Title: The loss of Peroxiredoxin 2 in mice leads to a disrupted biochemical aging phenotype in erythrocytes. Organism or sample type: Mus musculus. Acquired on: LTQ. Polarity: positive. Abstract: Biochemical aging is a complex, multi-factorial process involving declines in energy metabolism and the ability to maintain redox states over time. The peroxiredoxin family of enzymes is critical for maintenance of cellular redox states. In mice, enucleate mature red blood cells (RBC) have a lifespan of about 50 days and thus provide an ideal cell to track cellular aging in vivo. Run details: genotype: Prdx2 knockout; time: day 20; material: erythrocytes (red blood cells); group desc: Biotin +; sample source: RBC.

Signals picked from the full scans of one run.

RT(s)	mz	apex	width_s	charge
368	425.5	2.6e4	2	-
368	700.5	2.1e4	7	1
368	387.4	2.0e4	7	-
368	878.5	1.9e4	3	-
368	798.5	1.9e4	5	-
368	277.1	1.8e4	5	-
368	821.8	1.8e4	5	-
368	502.4	1.7e4	5	-
368	333.7	1.6e4	3	-
368	472.4	1.1e4	2	-
368	444.1	1.0e4	6	-
369	807.5	6.3e4	6	-
369	746.4	5.5e4	8	-
369	825.9	4.7e4	2	-
369	615.6	3.9e4	2	1
369	336.8	3.8e4	6	-
369	822.5	3.3e4	3	-
369	841.5	3.3e4	1	-
369	332.7	3.2e4	5	-
369	823.5	3.1e4	2	-
369	320.7	3.0e4	3	-
369	865.7	3.0e4	4	-
369	827.6	2.6e4	5	-
369	305.3	2.1e4	3	-
369	799.3	2.1e4	4	-
369	294.0	2.0e4	4	-
369	782.5	1.9e4	10	-
369	769.6	1.5e4	4	-
369	711.7	1.5e4	3	1
369	461.3	1.4e4	6	-
369	274.2	1.2e4	8	-
369	907.6	1.1e4	6	-
369	652.5	1.1e4	3	-
369	896.4	4.3e4	8	-
369	403.4	2.3e4	7	-
369	793.6	2.3e4	4	-
369	836.8	2.2e4	4	-
369	406.7	2.0e4	2	-
369	216.1	1.8e4	9	-
369	546.5	1.4e4	2	-
369	416.3	1.3e4	2	-
369	488.6	1.3e4	2	-
369	443.4	9.1e3	5	-
369	630.4	9.1e3	6	-
370	593.5	3.0e4	3	-
370	820.5	2.5e4	4	-
370	312.3	2.4e4	4	-
370	272.2	2.1e4	6	-
370	889.8	1.5e4	5	-
370	649.5	1.5e4	4	-
370	345.1	1.5e4	7	-
370	888.2	1.3e4	3	-
370	544.2	1.1e4	4	-
370	414.0	4.2e4	2	-
370	305.9	2.9e4	12	-
370	489.4	2.6e4	2	-
370	318.1	2.4e4	4	-
370	855.9	1.9e4	3	-
370	386.5	1.6e4	14	-
370	682.1	1.5e4	6	-
370	555.9	1.2e4	3	-
370	627.0	1.2e4	3	-
370	402.6	3.6e4	3	-
370	283.1	2.8e4	3	-
370	571.5	2.6e4	2	-
370	572.4	2.3e4	1	-
370	456.4	1.9e4	4	-
370	583.1	1.9e4	2	-
370	565.9	1.5e4	4	-
370	497.2	1.5e4	12	-
370	238.0	1.4e4	7	-
370	913.7	1.3e4	2	-
370	540.5	1.2e4	3	-
370	604.6	1.0e4	4	-
371	549.6	4.3e4	3	-
371	361.8	2.4e4	3	-
371	227.0	2.1e4	6	-
371	477.4	1.9e4	2	-
371	560.8	1.4e4	3	-
371	551.9	1.1e4	3	-
371	892.4	5.1e4	6	-
371	725.3	2.6e4	6	1
371	282.3	2.5e4	2	-
371	509.9	2.5e4	3	-
371	447.3	2.4e4	8	-
371	621.5	2.2e4	2	-
371	882.4	1.8e4	6	-
371	600.4	1.5e4	4	-
371	839.6	1.3e4	7	-
372	803.7	5.0e4	5	-
372	425.1	4.8e4	7	-
372	413.5	4.3e4	2	-
372	491.1	2.5e4	4	-
372	795.8	2.1e4	7	-
372	226.0	1.9e4	4	-
372	340.4	1.9e4	8	-
372	607.0	1.8e4	4	-
372	339.1	1.7e4	3	-
372	772.5	4.0e4	8	1
372	338.2	3.2e4	9	-
372	422.2	2.7e4	9	-
372	874.7	2.7e4	3	-
372	480.1	2.3e4	3	-
372	676.4	2.2e4	6	-
372	322.2	2.2e4	9	-
372	884.5	2.1e4	5	-
372	310.9	2.1e4	4	-
372	380.2	2.1e4	5	-
372	759.4	2.0e4	4	-
372	531.9	1.9e4	4	-
372	263.0	1.6e4	7	-
372	321.2	1.5e4	4	-
372	521.4	1.2e4	2	-
372	520.1	1.1e4	3	-
372	868.5	5.0e4	6	1
372	724.3	4.0e4	6	-
372	488.9	3.3e4	4	-
372	834.6	3.2e4	4	-
372	331.9	2.4e4	7	-
372	476.5	2.3e4	8	-
372	367.4	2.1e4	7	-
372	840.4	1.9e4	14	-
372	992.5	1.8e4	2	-
372	242.0	1.4e4	7	-
372	264.1	1.4e4	5	-
373	304.8	4.2e4	6	-
373	818.5	4.0e4	5	-
373	505.2	3.7e4	4	-
373	222.3	3.4e4	5	-
373	609.3	3.4e4	2	-
373	794.6	2.9e4	10	-
373	381.5	1.9e4	5	-
373	334.9	1.8e4	4	-
373	346.2	1.7e4	8	-
373	376.1	1.6e4	4	-
373	486.3	1.5e4	3	-
373	550.9	1.5e4	3	-
373	341.3	1.4e4	3	-
373	864.1	1.3e4	3	-
373	574.8	9.8e3	4	-
373	894.4	4.5e4	10	-
373	527.1	3.7e4	7	-
373	484.2	3.6e4	4	-
373	496.3	2.9e4	3	-
373	368.4	2.8e4	7	-
373	886.5	2.7e4	4	1
373	498.3	2.7e4	5	-
373	861.9	2.6e4	4	-
373	904.5	2.5e4	5	-
373	483.4	2.4e4	4	-
373	898.3	2.3e4	2	-
373	679.6	2.1e4	6	-
373	881.6	1.7e4	8	-
373	444.4	1.6e4	3	-
373	252.2	1.6e4	3	-
373	636.9	1.5e4	2	-
373	568.5	1.3e4	3	-
373	492.6	1.1e4	3	-
374	796.5	6.2e4	4	1
374	223.0	5.8e4	32	-
374	100.2	4.2e4	10	-
374	833.7	3.9e4	3	-
374	893.5	3.4e4	7	-
374	439.2	3.2e4	4	-
374	450.1	3.0e4	6	-
374	377.3	2.3e4	7	-
374	719.8	2.2e4	6	-
374	918.2	1.9e4	6	-
374	316.1	1.9e4	3	-
374	314.1	1.8e4	2	-
374	822.7	1.5e4	5	-
374	915.3	1.5e4	2	-
374	613.4	1.5e4	5	-
374	342.2	1.3e4	7	-
374	781.6	1.2e4	5	-
374	543.4	1.2e4	5	-
374	119.0	8.8e3	4	-
374	192.0	4.3e4	16	-
374	878.6	3.2e4	3	-
374	534.3	3.0e4	2	-
374	449.7	3.0e4	6	-
374	440.2	2.9e4	7	-
374	268.1	2.9e4	6	-
374	741.3	2.9e4	4	-
374	902.5	2.8e4	3	-
374	269.2	2.6e4	6	-
374	236.1	2.2e4	4	-
374	610.4	2.0e4	3	-
374	847.5	1.9e4	8	-
374	586.2	1.9e4	3	-
374	344.1	1.9e4	9	-
374	461.3	1.8e4	6	-
374	730.1	1.7e4	2	-
374	451.9	1.7e4	3	-
374	680.4	1.6e4	2	-
374	536.2	1.6e4	4	-
374	646.4	1.5e4	6	-
374	913.2	1.3e4	4	-
374	564.3	1.1e4	4	-
374	423.1	5.9e4	4	-
374	426.1	5.8e4	6	-
374	392.1	5.7e4	6	-
374	549.6	4.4e4	3	-
374	503.2	4.3e4	6	-
374	664.2	3.9e4	5	1
374	548.7	3.7e4	3	-
374	858.1	3.5e4	4	-
374	218.3	3.5e4	3	-
374	290.1	3.5e4	6	-
374	519.7	3.4e4	2	-
374	226.3	3.3e4	5	-
374	809.8	3.0e4	4	-
374	406.7	2.9e4	5	-
374	408.6	2.9e4	11	-
374	448.5	2.9e4	4	-
374	517.1	2.8e4	7	-
374	504.2	2.7e4	8	-
374	528.4	2.5e4	5	-
374	445.3	2.4e4	12	-
374	815.4	2.4e4	2	-
374	292.1	2.3e4	11	-
374	315.0	2.3e4	2	-
374	326.3	2.3e4	3	-
374	739.2	2.0e4	2	-
374	756.5	1.7e4	2	-
374	462.2	1.6e4	4	-
374	429.5	1.5e4	4	-
374	460.5	1.3e4	4	-
374	116.2	1.3e4	2	-
374	455.2	1.2e4	4	-
375	212.1	5.2e4	15	-
375	663.1	5.0e4	6	-
375	360.3	4.9e4	6	-
375	432.5	4.4e4	2	-
375	608.2	4.3e4	5	-
375	382.2	3.1e4	8	-
375	333.0	2.9e4	4	-
375	297.0	2.8e4	20	-
375	745.7	2.3e4	5	-
375	666.2	2.2e4	4	-
375	229.1	2.1e4	14	-
375	508.5	2.1e4	4	-
375	535.1	1.9e4	5	-
375	282.1	1.9e4	9	-
375	556.3	1.8e4	6	-
375	345.2	1.7e4	8	-
375	751.3	1.4e4	10	-
375	635.3	1.4e4	5	-
375	275.1	1.2e4	3	-
375	891.5	1.2e4	5	-
375	352.5	1.2e4	4	-
375	514.5	1.1e4	6	-
375	519.1	5.5e4	5	-
375	356.2	5.4e4	5	-
375	280.1	4.0e4	7	-
375	427.3	3.2e4	5	-
375	779.8	3.1e4	3	-
375	305.2	3.1e4	3	-
375	507.0	2.9e4	4	-
375	873.8	2.9e4	2	-
375	836.2	2.7e4	4	-
375	293.1	2.6e4	14	-
375	328.0	2.5e4	2	-
375	265.2	2.5e4	2	-
375	272.1	2.4e4	15	-
375	848.4	2.3e4	8	-
375	446.3	2.2e4	6	-
375	880.7	2.1e4	5	-
375	505.4	1.9e4	4	-
375	475.4	1.9e4	2	-
375	914.5	1.6e4	4	-
375	703.4	1.5e4	4	-
375	400.4	1.4e4	14	-
375	677.6	1.2e4	5	-
375	755.6	1.1e4	5	-
375	691.9	1.0e4	4	-
376	304.3	5.3e4	3	-
376	824.7	5.1e4	4	-
376	851.2	4.4e4	4	-
376	658.1	4.3e4	3	1
376	662.6	4.0e4	6	-
376	415.9	4.0e4	4	-
376	239.1	3.5e4	4	-
376	398.4	3.5e4	2	-
376	903.3	3.2e4	3	-
376	885.7	3.0e4	6	-
376	742.4	2.9e4	4	1
376	216.2	2.9e4	2	-
376	282.6	2.8e4	4	-
376	552.2	2.7e4	3	-
376	387.3	2.5e4	6	-
376	838.1	2.4e4	6	-
376	872.5	2.4e4	4	-
376	759.1	2.4e4	3	-
376	240.1	2.4e4	7	-
376	248.1	2.2e4	6	-
376	740.3	2.2e4	6	-
376	368.0	2.1e4	4	-
376	489.4	2.0e4	4	-
376	542.4	2.0e4	5	-
376	867.6	1.9e4	4	-
376	506.3	1.7e4	6	-
376	510.0	1.7e4	4	-
376	249.0	1.6e4	7	-
376	465.3	1.5e4	3	-
376	799.8	1.4e4	7	-
376	716.5	1.3e4	3	-
376	911.2	1.2e4	4	-
376	570.7	1.0e4	4	-
376	855.7	5.6e4	3	-
376	330.0	5.0e4	13	-
376	520.3	4.2e4	3	1
376	431.4	4.2e4	3	-
376	412.7	4.1e4	2	-
376	876.5	4.1e4	4	1
376	750.4	3.7e4	4	-
376	295.9	3.5e4	12	-
376	362.2	3.5e4	6	-
376	384.4	3.5e4	7	-
376	702.1	3.5e4	3	-
376	317.0	3.4e4	3	-
376	213.0	3.2e4	25	-
376	547.4	3.0e4	4	-
376	235.1	3.0e4	9	-
376	215.1	2.9e4	17	-
376	256.2	2.8e4	5	-
376	534.5	2.7e4	4	-
376	778.4	2.2e4	4	-
376	841.4	1.9e4	6	-
376	459.2	1.8e4	4	-
376	343.3	1.7e4	4	-
376	363.1	1.6e4	2	-
376	458.1	1.4e4	4	-
376	744.6	1.3e4	4	-
376	365.2	1.0e4	6	-
376	899.9	9.2e3	3	-
377	832.5	3.7e4	5	-
377	479.2	3.7e4	5	-
377	407.6	3.4e4	10	-
377	774.5	3.4e4	3	-
377	308.1	3.3e4	6	-
377	302.0	3.2e4	5	-
377	874.2	3.2e4	3	-
377	294.0	3.2e4	9	-
377	300.1	2.8e4	25	-
377	533.4	2.6e4	5	-
377	361.4	2.5e4	6	-
377	267.0	2.4e4	13	-
377	843.4	2.2e4	2	-
377	702.5	2.2e4	4	-
377	334.1	2.0e4	6	-
377	370.9	1.9e4	2	-
377	365.9	1.5e4	2	-
377	479.8	1.4e4	2	-
377	529.2	1.3e4	3	-
377	632.2	9.3e3	2	-
377	805.0	4.2e4	4	1
377	758.5	3.8e4	6	-
377	495.3	3.7e4	5	-
377	454.0	3.6e4	5	1
377	805.7	3.6e4	6	-
377	301.2	3.3e4	8	-
377	322.8	3.1e4	6	-
377	375.3	3.0e4	4	-
377	806.8	3.0e4	2	-
377	288.0	3.0e4	14	-
377	383.3	3.0e4	3	-
377	760.8	2.7e4	7	-
377	189.0	2.7e4	21	-
377	866.3	2.6e4	5	1
377	769.1	2.6e4	2	-
377	804.4	2.6e4	2	-
377	800.9	2.5e4	2	-
377	430.3	2.5e4	2	-
377	274.9	2.5e4	3	-
377	801.7	2.4e4	4	1
377	429.2	2.3e4	2	-
377	399.3	2.2e4	10	-
377	373.5	2.1e4	2	-
377	531.3	2.0e4	2	-
377	291.1	1.9e4	7	-
377	468.0	1.8e4	4	-
377	451.1	1.7e4	8	-
377	456.0	1.4e4	4	-
377	472.4	1.3e4	6	-
377	524.8	1.3e4	3	-
377	389.4	1.3e4	9	-
377	622.6	1.2e4	2	-
377	475.9	1.1e4	2	-
377	328.8	6.1e4	5	-
377	332.0	3.3e4	3	-
377	273.2	3.1e4	4	-
377	281.1	3.0e4	8	-
377	601.0	2.3e4	2	-
377	321.8	2.3e4	11	-
377	221.0	2.1e4	17	-
377	264.0	2.0e4	8	-
377	393.1	1.8e4	8	-
377	460.1	1.5e4	3	-
377	352.1	1.2e4	2	-
